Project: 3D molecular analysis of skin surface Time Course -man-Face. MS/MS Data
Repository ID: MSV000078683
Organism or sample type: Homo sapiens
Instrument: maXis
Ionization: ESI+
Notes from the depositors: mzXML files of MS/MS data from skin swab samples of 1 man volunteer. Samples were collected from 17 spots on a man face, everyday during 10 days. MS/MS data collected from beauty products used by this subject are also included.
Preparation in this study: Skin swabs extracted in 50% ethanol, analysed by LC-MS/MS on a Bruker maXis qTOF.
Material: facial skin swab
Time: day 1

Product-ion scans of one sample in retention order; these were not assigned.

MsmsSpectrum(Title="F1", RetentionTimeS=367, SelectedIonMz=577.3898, ions={123.037: 0.05, 253.208: 0.05, 276.156: 0.05, 373.155: 0.05, 436.235: 0.05, 445.260: 0.05, 513.388: 0.05, 545.398: 0.05, 564.196: 0.05, 577.390: 1.00})

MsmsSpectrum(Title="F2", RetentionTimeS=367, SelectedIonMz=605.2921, ions={231.170: 0.32, 275.132: 0.30, 366.130: 0.31, 399.172: 0.45, 441.292: 0.36, 485.342: 0.60, 511.307: 0.35, 568.881: 0.35, 603.330: 0.59, 605.295: 1.00})

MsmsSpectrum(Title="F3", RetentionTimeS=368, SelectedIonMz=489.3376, ions={105.032: 0.07, 225.176: 0.06, 366.157: 0.07, 397.180: 0.08, 413.195: 0.08, 445.290: 0.09, 452.204: 0.09, 462.124: 0.08, 487.382: 0.06, 489.340: 1.00})

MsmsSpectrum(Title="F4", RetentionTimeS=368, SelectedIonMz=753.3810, ions={147.846: 0.05, 199.110: 0.05, 298.238: 0.05, 399.178: 1.00, 400.184: 0.34, 401.172: 0.09, 506.266: 0.05, 673.429: 0.23, 673.545: 0.05, 674.428: 0.15})

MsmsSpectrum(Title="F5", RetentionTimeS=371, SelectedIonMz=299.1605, ions={78.093: 0.06, 121.104: 0.10, 149.126: 0.06, 175.150: 0.06, 179.105: 0.06, 191.179: 0.08, 228.208: 0.06, 263.237: 0.09, 297.247: 0.10, 299.160: 1.00})

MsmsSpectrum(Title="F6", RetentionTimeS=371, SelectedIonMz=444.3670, ions={77.942: 0.13, 142.941: 0.16, 305.103: 0.13, 317.856: 0.15, 319.235: 0.13, 335.179: 0.15, 361.208: 0.15, 399.912: 0.13, 442.322: 0.14, 444.367: 1.00})

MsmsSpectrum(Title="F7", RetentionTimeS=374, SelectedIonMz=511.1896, ions={184.088: 0.14, 195.059: 0.13, 239.142: 0.13, 363.261: 0.17, 364.252: 0.13, 442.339: 0.13, 443.205: 1.00, 444.202: 0.42, 445.188: 0.14, 495.097: 0.14})

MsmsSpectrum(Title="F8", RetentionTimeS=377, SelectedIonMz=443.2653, ions={89.019: 0.03, 127.151: 0.03, 133.087: 0.04, 177.114: 0.06, 195.121: 0.18, 257.240: 0.03, 301.268: 0.04, 363.310: 1.00, 364.312: 0.24, 365.317: 0.08})

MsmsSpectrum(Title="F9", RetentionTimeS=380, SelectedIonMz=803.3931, ions={142.940: 0.33, 146.988: 0.24, 219.121: 0.19, 283.270: 0.21, 406.142: 0.19, 487.234: 1.00, 488.232: 0.48, 509.320: 0.19, 749.281: 0.20, 801.890: 0.26})

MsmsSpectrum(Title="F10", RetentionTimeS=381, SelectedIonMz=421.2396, ions={136.921: 0.11, 324.280: 0.11, 339.150: 0.17, 340.165: 0.11, 341.269: 0.17, 381.274: 0.12, 386.746: 0.15, 401.798: 0.12, 418.288: 0.12, 421.235: 1.00})

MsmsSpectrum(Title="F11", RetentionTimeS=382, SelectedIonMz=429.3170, ions={111.111: 0.10, 118.042: 0.09, 119.096: 0.09, 181.033: 0.10, 226.947: 0.09, 309.280: 0.26, 320.385: 0.09, 426.365: 0.15, 427.354: 0.21, 429.318: 1.00})

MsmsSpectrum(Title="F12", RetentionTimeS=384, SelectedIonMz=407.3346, ions={133.082: 0.37, 142.934: 0.25, 177.108: 0.49, 223.147: 0.28, 239.151: 0.50, 295.187: 0.26, 339.157: 1.00, 341.162: 0.25, 405.249: 0.27, 407.336: 0.45})

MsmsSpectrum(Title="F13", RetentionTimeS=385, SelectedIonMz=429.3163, ions={108.090: 0.05, 120.984: 0.05, 166.099: 0.05, 242.152: 0.04, 309.279: 0.10, 371.161: 0.06, 421.857: 0.04, 426.360: 0.16, 427.359: 0.21, 429.319: 1.00})

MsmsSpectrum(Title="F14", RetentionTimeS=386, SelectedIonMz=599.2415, ions={286.940: 0.16, 327.164: 0.15, 335.137: 0.16, 363.252: 0.16, 411.313: 0.17, 432.842: 0.18, 531.251: 1.00, 532.264: 0.54, 533.259: 0.17, 599.236: 0.22})

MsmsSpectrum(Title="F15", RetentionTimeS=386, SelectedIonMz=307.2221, ions={121.102: 0.56, 135.861: 0.68, 185.083: 0.54, 209.150: 0.52, 239.084: 0.59, 281.110: 0.63, 286.185: 0.39, 287.253: 0.56, 305.210: 1.00, 305.249: 0.58})

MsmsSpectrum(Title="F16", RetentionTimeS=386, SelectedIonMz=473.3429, ions={142.938: 0.07, 236.150: 0.09, 288.178: 0.07, 321.265: 0.06, 336.149: 0.07, 339.151: 0.07, 437.334: 0.06, 470.372: 0.07, 471.331: 0.06, 473.341: 1.00})

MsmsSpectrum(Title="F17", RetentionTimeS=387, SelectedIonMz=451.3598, ions={133.084: 0.28, 178.115: 0.24, 189.134: 0.27, 201.095: 0.26, 213.220: 0.46, 221.140: 0.31, 283.172: 0.33, 335.171: 0.25, 337.135: 0.33, 451.365: 1.00})

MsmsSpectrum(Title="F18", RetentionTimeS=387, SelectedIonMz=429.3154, ions={226.955: 0.25, 251.201: 0.19, 296.248: 0.18, 309.278: 0.17, 310.301: 0.17, 371.359: 0.19, 401.143: 0.20, 426.361: 0.27, 427.365: 0.40, 429.320: 1.00})

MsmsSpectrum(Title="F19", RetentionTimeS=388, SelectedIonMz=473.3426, ions={134.062: 0.05, 201.112: 0.05, 273.178: 0.04, 360.055: 0.06, 371.298: 0.06, 409.788: 0.06, 443.486: 0.05, 471.304: 0.07, 471.355: 0.04, 473.343: 1.00})

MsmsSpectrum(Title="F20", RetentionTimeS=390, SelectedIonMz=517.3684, ions={231.188: 0.16, 299.301: 0.11, 426.090: 0.10, 444.015: 0.12, 460.303: 0.12, 476.794: 0.12, 499.046: 0.15, 514.354: 0.16, 515.308: 0.11, 517.370: 1.00})

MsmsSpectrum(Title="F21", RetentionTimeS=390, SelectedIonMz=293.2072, ions={149.114: 0.10, 150.183: 0.10, 236.120: 0.07, 269.078: 0.10, 290.239: 0.12, 291.152: 0.09, 291.195: 0.19, 293.205: 1.00})

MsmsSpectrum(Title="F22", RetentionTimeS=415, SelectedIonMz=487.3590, ions={235.149: 0.12, 283.974: 0.12, 301.716: 0.10, 343.221: 0.11, 348.302: 0.10, 421.355: 0.14, 455.963: 0.10, 467.333: 0.13, 485.333: 0.11, 487.358: 1.00})

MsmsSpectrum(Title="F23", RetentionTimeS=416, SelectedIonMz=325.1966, ions={94.940: 0.12, 135.126: 0.12, 157.158: 0.13, 267.185: 0.12, 269.199: 0.11, 302.910: 0.10, 311.242: 0.14, 322.268: 0.13, 323.268: 0.18, 325.199: 1.00})

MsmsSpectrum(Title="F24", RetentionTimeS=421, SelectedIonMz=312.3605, ions={115.049: 0.05, 167.106: 0.06, 203.197: 0.05, 237.118: 0.07, 244.151: 0.06, 268.759: 0.06, 293.248: 0.05, 295.190: 0.05, 310.242: 0.05, 312.362: 1.00})

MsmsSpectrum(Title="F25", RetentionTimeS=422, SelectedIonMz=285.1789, ions={83.969: 0.22, 110.039: 0.18, 125.126: 0.15, 158.962: 0.18, 181.148: 0.16, 223.105: 0.19, 223.206: 0.15, 224.199: 0.15, 240.214: 0.22, 285.179: 1.00})

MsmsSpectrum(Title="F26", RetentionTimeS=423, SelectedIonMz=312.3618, ions={109.093: 0.06, 129.104: 0.07, 224.922: 0.08, 225.259: 0.07, 268.113: 0.06, 269.199: 0.08, 273.181: 0.09, 282.697: 0.07, 295.995: 0.07, 312.362: 1.00})

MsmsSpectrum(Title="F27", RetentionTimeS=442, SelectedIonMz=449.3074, ions={133.086: 0.53, 141.055: 0.28, 144.075: 0.40, 166.089: 1.00, 188.100: 0.50, 199.133: 0.30, 232.124: 0.42, 329.311: 0.33, 351.194: 0.41, 449.304: 0.34})

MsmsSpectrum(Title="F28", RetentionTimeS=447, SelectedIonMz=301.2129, ions={123.108: 0.10, 153.129: 0.14, 219.216: 0.10, 241.227: 0.13, 248.248: 0.10, 253.205: 0.10, 260.131: 0.11, 282.296: 0.15, 299.195: 1.00, 301.212: 0.43})

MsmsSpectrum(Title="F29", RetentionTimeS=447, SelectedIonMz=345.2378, ions={105.067: 0.07, 207.820: 0.08, 241.233: 0.07, 281.030: 0.07, 287.187: 0.08, 299.186: 0.08, 318.205: 0.07, 343.195: 0.07, 343.258: 0.08, 345.242: 1.00})

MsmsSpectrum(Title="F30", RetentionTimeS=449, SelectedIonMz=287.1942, ions={153.114: 0.49, 158.967: 0.22, 185.099: 0.33, 244.225: 0.54, 262.244: 0.49, 287.197: 1.00})

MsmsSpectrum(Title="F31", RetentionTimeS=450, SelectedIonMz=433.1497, ions={226.950: 0.14, 293.814: 0.13, 299.191: 0.14, 323.262: 0.16, 361.234: 0.11, 391.105: 0.11, 430.332: 0.13, 431.201: 0.17, 431.310: 0.12, 433.155: 1.00})

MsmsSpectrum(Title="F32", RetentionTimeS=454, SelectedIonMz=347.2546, ions={169.193: 0.12, 240.100: 0.17, 253.249: 0.17, 307.248: 0.10, 327.296: 0.11, 329.218: 0.16, 333.293: 0.13, 345.159: 0.11, 345.238: 0.42, 347.255: 1.00})

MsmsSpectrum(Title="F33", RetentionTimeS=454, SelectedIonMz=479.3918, ions={210.132: 0.51, 221.145: 0.43, 245.016: 0.35, 276.146: 0.45, 283.172: 1.00, 344.209: 0.47, 367.281: 0.58, 373.206: 0.41, 373.713: 0.34, 445.290: 0.52})

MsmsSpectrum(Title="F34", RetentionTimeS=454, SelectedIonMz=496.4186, ions={219.142: 0.48, 283.172: 0.45, 294.932: 0.45, 347.255: 0.47, 362.933: 0.51, 391.369: 0.51, 435.384: 0.44, 448.062: 0.54, 479.391: 1.00, 496.412: 0.92})

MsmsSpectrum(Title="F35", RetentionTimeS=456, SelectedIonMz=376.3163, ions={145.952: 0.07, 197.127: 0.06, 226.947: 0.07, 251.277: 0.05, 305.694: 0.05, 339.173: 0.07, 371.182: 0.07, 374.260: 0.07, 374.313: 0.08, 376.318: 1.00})

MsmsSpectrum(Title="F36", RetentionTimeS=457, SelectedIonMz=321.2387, ions={107.068: 0.04, 117.080: 0.04, 201.793: 0.04, 233.993: 0.04, 269.238: 0.04, 276.031: 0.04, 279.218: 0.04, 316.857: 0.05, 319.221: 0.04, 321.240: 1.00})

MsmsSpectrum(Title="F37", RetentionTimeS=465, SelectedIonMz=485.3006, ions={109.098: 0.04, 205.023: 0.06, 207.129: 0.04, 280.156: 0.04, 348.153: 0.04, 395.265: 0.05, 454.234: 0.07, 481.813: 0.04, 483.308: 0.04, 485.303: 1.00})

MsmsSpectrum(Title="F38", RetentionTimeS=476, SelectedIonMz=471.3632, ions={200.962: 0.09, 397.234: 0.08, 400.281: 0.15, 401.285: 0.11, 413.025: 0.06, 427.291: 0.06, 429.247: 0.06, 433.376: 0.06, 437.808: 0.10, 471.365: 1.00})

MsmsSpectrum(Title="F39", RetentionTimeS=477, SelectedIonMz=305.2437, ions={93.051: 0.18, 140.869: 0.11, 152.084: 0.15, 263.102: 0.13, 264.281: 0.09, 272.232: 0.17, 278.288: 0.19, 288.128: 0.13, 303.181: 0.08, 305.246: 1.00})

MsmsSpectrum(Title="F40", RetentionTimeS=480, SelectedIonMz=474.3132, ions={135.111: 0.03, 232.127: 0.04, 267.761: 0.04, 339.169: 0.03, 351.703: 0.03, 408.491: 0.05, 471.372: 0.05, 472.366: 0.05, 472.657: 0.03, 474.315: 1.00})

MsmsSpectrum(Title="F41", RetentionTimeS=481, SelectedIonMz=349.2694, ions={76.996: 0.04, 101.073: 0.04, 147.007: 0.03, 210.828: 0.03, 282.128: 0.04, 295.689: 0.04, 305.237: 0.04, 347.118: 0.04, 347.255: 0.12, 349.270: 1.00})

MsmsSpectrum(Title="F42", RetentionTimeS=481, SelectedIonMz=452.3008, ions={146.985: 0.05, 161.089: 0.06, 183.047: 0.07, 263.163: 0.07, 408.157: 0.05, 411.178: 0.06, 425.219: 0.06, 434.317: 0.06, 450.230: 0.07, 452.304: 1.00})

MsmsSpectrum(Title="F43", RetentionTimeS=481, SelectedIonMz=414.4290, ions={240.186: 0.14, 326.228: 0.14, 349.190: 0.14, 349.272: 0.30, 366.403: 0.14, 375.312: 0.14, 393.249: 0.15, 396.414: 0.61, 397.425: 0.32, 414.427: 1.00})

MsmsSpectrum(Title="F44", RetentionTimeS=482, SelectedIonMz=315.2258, ions={110.100: 0.09, 191.186: 0.09, 252.237: 0.08, 272.265: 0.22, 273.275: 0.17, 281.243: 0.07, 290.278: 0.15, 299.246: 0.08, 307.939: 0.08, 315.226: 1.00})

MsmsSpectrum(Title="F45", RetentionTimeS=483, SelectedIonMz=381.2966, ions={103.073: 0.13, 109.099: 0.13, 177.044: 0.11, 185.010: 0.10, 217.202: 0.15, 315.228: 0.45, 339.157: 0.11, 378.293: 0.11, 379.286: 0.12, 381.297: 1.00})

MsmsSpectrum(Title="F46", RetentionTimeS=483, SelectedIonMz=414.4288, ions={160.012: 0.09, 169.792: 0.09, 200.948: 0.11, 264.038: 0.11, 271.218: 0.09, 314.244: 0.10, 379.398: 0.09, 396.416: 0.27, 397.420: 0.11, 414.426: 1.00})

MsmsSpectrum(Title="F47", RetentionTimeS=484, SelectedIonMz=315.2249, ions={112.975: 0.11, 167.059: 0.11, 202.208: 0.08, 272.248: 0.09, 272.270: 0.10, 273.283: 0.09, 312.356: 0.10, 313.313: 0.09, 313.352: 0.08, 315.228: 1.00})

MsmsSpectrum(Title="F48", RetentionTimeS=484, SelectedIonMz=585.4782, ions={255.241: 0.38, 315.225: 1.00, 316.229: 0.49, 516.374: 0.31, 568.490: 0.55, 568.517: 0.35, 581.900: 0.32, 582.899: 0.33, 583.345: 0.31, 583.547: 0.67})

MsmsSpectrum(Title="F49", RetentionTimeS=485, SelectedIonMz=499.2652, ions={142.938: 0.15, 226.955: 0.27, 300.211: 0.14, 362.923: 0.16, 381.275: 0.50, 382.284: 0.15, 440.313: 0.18, 466.825: 0.15, 497.365: 0.37, 499.269: 1.00})

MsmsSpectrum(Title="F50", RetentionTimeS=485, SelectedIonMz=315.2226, ions={165.020: 0.23, 257.016: 0.14, 267.211: 0.16, 272.281: 0.31, 296.193: 0.20, 313.331: 0.18, 315.224: 1.00})

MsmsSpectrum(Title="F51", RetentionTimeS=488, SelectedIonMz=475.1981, ions={246.183: 0.15, 284.209: 0.23, 337.921: 0.13, 389.294: 0.14, 397.319: 0.17, 407.310: 0.16, 416.426: 0.14, 433.190: 0.15, 473.384: 0.15, 475.202: 1.00})

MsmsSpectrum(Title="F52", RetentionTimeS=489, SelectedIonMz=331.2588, ions={107.086: 0.53, 122.041: 0.46, 303.774: 0.27, 329.097: 0.15, 329.237: 0.26, 331.259: 1.00})

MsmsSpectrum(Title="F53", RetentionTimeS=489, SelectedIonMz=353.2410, ions={99.060: 0.16, 216.997: 0.21, 265.260: 0.18, 305.354: 0.22, 313.297: 0.16, 331.298: 0.38, 331.304: 0.19, 332.295: 0.26, 332.343: 0.19, 353.244: 1.00})

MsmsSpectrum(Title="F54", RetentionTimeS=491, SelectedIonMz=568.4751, ions={158.969: 0.33, 226.947: 0.32, 294.946: 0.29, 298.929: 0.35, 362.927: 0.44, 430.912: 0.86, 551.455: 1.00, 552.447: 0.60, 552.478: 0.29, 568.480: 0.63})

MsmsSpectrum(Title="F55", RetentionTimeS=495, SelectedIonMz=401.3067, ions={123.119: 0.25, 161.129: 0.20, 191.189: 0.30, 263.134: 0.22, 296.289: 0.28, 361.181: 0.20, 398.330: 1.00, 399.192: 0.21, 399.337: 0.91, 401.303: 0.20})

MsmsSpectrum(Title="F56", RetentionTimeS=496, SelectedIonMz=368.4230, ions={170.015: 0.13, 193.170: 0.12, 262.282: 0.14, 268.266: 0.13, 291.703: 0.11, 302.211: 0.10, 329.262: 0.10, 366.336: 0.11, 366.374: 0.10, 368.422: 1.00})

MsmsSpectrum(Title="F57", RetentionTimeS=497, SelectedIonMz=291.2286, ions={140.968: 0.26, 158.974: 0.31, 218.933: 0.37, 226.959: 0.26, 234.096: 0.31, 273.083: 0.24, 289.145: 0.17, 291.228: 1.00})

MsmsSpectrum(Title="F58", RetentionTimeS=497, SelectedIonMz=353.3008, ions={295.279: 0.10, 300.887: 0.13, 307.855: 0.09, 310.715: 0.09, 313.303: 0.09, 331.306: 0.17, 332.328: 0.09, 351.209: 0.10, 351.287: 0.09, 353.300: 1.00})

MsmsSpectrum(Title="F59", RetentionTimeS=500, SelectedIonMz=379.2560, ions={208.063: 0.07, 224.141: 0.08, 243.054: 0.08, 273.089: 0.08, 297.733: 0.08, 311.003: 0.11, 321.319: 0.10, 348.128: 0.08, 377.270: 0.10, 379.254: 1.00})

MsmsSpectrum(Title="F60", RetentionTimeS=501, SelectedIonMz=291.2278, ions={105.065: 0.26, 158.964: 0.32, 226.953: 0.31, 241.849: 0.31, 253.148: 0.26, 273.208: 0.25, 274.845: 0.43, 279.920: 0.35, 289.141: 0.25, 291.229: 1.00})

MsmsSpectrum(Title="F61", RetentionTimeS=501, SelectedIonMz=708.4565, ions={611.117: 0.24, 642.930: 0.21, 660.755: 0.25, 690.055: 0.19, 704.898: 0.27, 705.481: 0.30, 705.981: 0.39, 706.464: 0.30, 706.505: 0.21, 708.456: 1.00})

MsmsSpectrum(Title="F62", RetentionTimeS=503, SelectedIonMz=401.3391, ions={134.065: 0.20, 143.086: 0.18, 149.134: 0.22, 157.100: 0.22, 228.205: 0.18, 247.045: 0.27, 259.149: 0.22, 358.305: 0.20, 383.332: 0.25, 401.343: 1.00})

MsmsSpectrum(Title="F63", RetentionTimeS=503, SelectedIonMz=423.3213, ions={120.125: 0.48, 143.105: 0.47, 216.914: 0.38, 242.930: 0.37, 256.292: 0.32, 341.181: 0.40, 359.209: 0.31, 367.255: 0.40, 421.316: 0.40, 423.317: 1.00})

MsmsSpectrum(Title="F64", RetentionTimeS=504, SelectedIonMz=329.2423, ions={123.119: 0.06, 125.096: 0.08, 267.265: 0.08, 285.294: 0.07, 286.282: 0.18, 289.151: 0.08, 302.318: 0.07, 304.693: 0.11, 313.264: 0.10, 329.243: 1.00})

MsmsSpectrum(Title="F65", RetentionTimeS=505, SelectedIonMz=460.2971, ions={226.947: 0.11, 313.285: 0.16, 324.068: 0.14, 350.280: 0.34, 351.279: 0.11, 392.314: 1.00, 393.326: 0.17, 395.316: 0.12, 403.202: 0.10, 458.307: 0.10})

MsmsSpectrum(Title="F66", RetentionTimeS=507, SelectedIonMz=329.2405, ions={125.097: 0.08, 149.139: 0.09, 200.013: 0.08, 215.151: 0.08, 267.272: 0.07, 267.970: 0.09, 286.287: 0.16, 287.092: 0.09, 313.243: 0.07, 329.242: 1.00})

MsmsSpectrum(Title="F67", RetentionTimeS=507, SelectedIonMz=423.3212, ions={156.976: 0.19, 203.172: 0.15, 216.929: 0.23, 226.954: 0.19, 256.306: 0.17, 287.088: 0.17, 331.897: 0.24, 343.195: 0.19, 355.257: 0.19, 423.325: 1.00})

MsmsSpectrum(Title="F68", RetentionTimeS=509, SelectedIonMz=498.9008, ions={173.151: 0.21, 226.952: 1.00, 242.199: 0.18, 329.248: 0.22, 362.918: 0.50, 362.977: 0.22, 428.331: 0.18, 430.328: 0.19, 495.352: 0.22, 497.358: 0.21})

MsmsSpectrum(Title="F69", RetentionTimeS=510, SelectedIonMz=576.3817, ions={147.010: 0.13, 152.028: 0.14, 375.285: 0.13, 439.259: 0.13, 573.423: 0.14, 573.886: 0.13, 574.244: 0.15, 574.398: 0.19, 574.462: 0.13, 576.382: 1.00})

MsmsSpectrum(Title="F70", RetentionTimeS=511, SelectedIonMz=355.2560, ions={158.967: 0.11, 199.175: 0.12, 202.990: 0.11, 216.923: 0.13, 262.260: 0.12, 331.270: 0.11, 331.306: 0.56, 338.210: 0.11, 338.338: 0.11, 355.258: 1.00})

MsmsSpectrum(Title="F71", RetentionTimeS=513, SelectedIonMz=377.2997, ions={122.032: 0.17, 226.965: 0.12, 238.908: 0.11, 279.311: 0.11, 315.791: 0.13, 334.272: 0.15, 342.730: 0.11, 358.271: 0.10, 375.674: 0.08, 377.301: 1.00})

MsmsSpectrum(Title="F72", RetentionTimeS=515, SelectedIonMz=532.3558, ions={250.879: 0.26, 326.135: 0.29, 355.263: 0.32, 398.286: 0.26, 507.668: 0.28, 529.286: 0.26, 529.361: 0.51, 530.402: 0.29, 530.855: 0.28, 532.356: 1.00})

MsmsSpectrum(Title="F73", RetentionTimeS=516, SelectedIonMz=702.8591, ions={144.877: 0.20, 158.965: 0.37, 226.953: 0.88, 345.237: 0.19, 362.931: 0.28, 430.913: 1.00, 498.886: 0.24, 571.039: 0.25, 636.524: 0.38, 683.181: 0.23})

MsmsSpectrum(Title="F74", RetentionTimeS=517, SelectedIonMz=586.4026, ions={305.245: 1.00, 306.249: 0.18, 307.260: 0.13, 379.899: 0.11, 381.281: 0.09, 450.260: 0.13, 517.253: 0.18, 556.348: 0.10, 584.356: 0.13, 586.403: 0.56})

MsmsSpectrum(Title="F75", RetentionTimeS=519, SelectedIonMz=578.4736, ions={222.900: 0.70, 269.248: 0.74, 306.931: 0.76, 316.223: 0.78, 324.308: 1.00, 507.252: 0.91, 525.482: 0.85, 562.562: 0.78, 575.289: 0.74, 576.540: 0.74})

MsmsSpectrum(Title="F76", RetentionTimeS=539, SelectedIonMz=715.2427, ions={164.920: 1.00, 232.911: 0.30, 300.892: 0.38, 608.670: 0.32, 647.259: 0.70, 648.273: 0.54, 681.979: 0.22, 698.163: 0.24, 704.767: 0.26, 713.438: 0.27})

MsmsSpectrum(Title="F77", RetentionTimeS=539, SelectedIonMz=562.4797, ions={226.949: 0.43, 294.941: 0.21, 362.929: 0.33, 430.913: 0.46, 494.248: 0.28, 509.043: 0.21, 559.398: 0.22, 559.463: 0.25, 560.408: 0.28, 562.472: 1.00})

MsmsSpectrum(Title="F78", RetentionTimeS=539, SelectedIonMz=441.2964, ions={307.148: 0.16, 320.763: 0.12, 337.018: 0.27, 371.160: 0.21, 395.227: 0.18, 406.366: 0.13, 438.272: 0.13, 438.497: 0.43, 439.504: 0.52, 441.302: 1.00})

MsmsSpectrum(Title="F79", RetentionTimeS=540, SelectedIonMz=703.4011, ions={158.965: 0.54, 362.933: 0.36, 403.347: 0.33, 430.911: 1.00, 565.508: 0.31, 566.885: 0.45, 656.181: 0.45, 668.463: 0.38, 686.506: 0.31, 703.410: 0.91})

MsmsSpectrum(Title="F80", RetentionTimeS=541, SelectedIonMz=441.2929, ions={214.247: 0.39, 226.956: 0.31, 242.292: 0.50, 315.141: 0.32, 329.996: 0.47, 405.993: 0.42, 407.374: 0.37, 426.785: 0.33, 438.497: 0.63, 439.508: 1.00})

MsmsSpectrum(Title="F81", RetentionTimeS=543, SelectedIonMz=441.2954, ions={135.113: 0.16, 268.299: 0.15, 294.869: 0.15, 303.125: 0.17, 315.134: 0.15, 356.796: 0.18, 401.267: 0.15, 438.502: 0.34, 439.504: 0.18, 441.294: 1.00})

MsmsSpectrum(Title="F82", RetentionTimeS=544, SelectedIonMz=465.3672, ions={194.206: 0.13, 226.958: 0.20, 230.900: 0.16, 313.334: 0.12, 397.079: 0.16, 425.129: 0.15, 425.231: 0.13, 462.324: 0.15, 463.394: 0.17, 465.366: 1.00})

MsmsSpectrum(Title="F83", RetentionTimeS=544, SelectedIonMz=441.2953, ions={215.255: 0.09, 293.125: 0.09, 317.877: 0.11, 371.176: 0.14, 372.256: 0.10, 438.212: 0.11, 438.500: 0.14, 439.350: 0.10, 439.501: 0.12, 441.297: 1.00})

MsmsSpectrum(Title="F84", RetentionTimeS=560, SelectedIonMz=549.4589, ions={142.940: 0.24, 188.986: 0.17, 201.073: 0.16, 226.949: 0.29, 277.213: 0.18, 415.310: 0.17, 511.286: 0.39, 525.313: 0.22, 547.026: 0.19, 549.463: 1.00})

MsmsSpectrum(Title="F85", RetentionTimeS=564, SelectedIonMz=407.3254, ions={78.076: 0.27, 107.051: 0.34, 222.178: 0.28, 306.868: 0.30, 341.218: 0.30, 351.814: 0.19, 360.327: 0.23, 376.802: 0.23, 405.248: 0.22, 407.320: 1.00})
